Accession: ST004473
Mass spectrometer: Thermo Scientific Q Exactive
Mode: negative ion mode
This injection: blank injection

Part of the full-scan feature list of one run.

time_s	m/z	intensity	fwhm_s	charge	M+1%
163	381.114	2.7e5	2	-	-
163	273.171	8.7e5	12	-	-
163	305.977	6.1e5	20	-	-
163	341.138	4.3e5	5	-	-
163	355.134	3.1e5	3	-	-
163	302.982	2.9e5	12	-	-
163	311.108	1.9e5	2	-	-
164	110.917	2.6e5	27	-	-
164	381.488	3.7e5	19	-	-
164	352.989	3.4e5	16	-	-
164	498.991	2.7e5	6	-	-
164	146.967	2.6e5	25	-	-
164	274.483	1.9e5	6	-	-
164	260.159	1.5e5	4	-	-
164	355.985	1.0e6	23	-	-
164	246.982	9.8e5	22	-	-
164	108.920	8.2e5	29	-	-
164	127.943	5.0e5	20	-	-
164	252.974	3.7e5	22	-	-
164	276.480	2.2e5	10	-	-
164	595.497	2.1e5	8	-	-
164	207.043	1.9e5	7	-	-
164	380.489	1.9e5	6	-	-
164	99.926	1.7e5	9	-	-
165	331.480	6.3e5	25	-	-
165	489.491	3.7e5	20	-	-
165	231.124	3.7e5	12	-	-
165	596.496	3.1e5	10	-	-
165	332.479	3.0e5	21	-	-
165	127.017	2.6e5	22	-	-
165	836.009	2.4e5	6	1	77
165	499.656	2.1e5	7	-	-
165	267.064	2.1e5	6	-	-
165	291.210	2.0e5	10	-	-
165	839.004	1.9e5	6	-	-
165	544.491	1.9e5	8	-	-
165	694.667	1.8e5	6	-	-
165	257.067	1.3e5	12	-	-
165	106.923	7.7e5	26	-	-
165	382.486	4.5e5	21	-	-
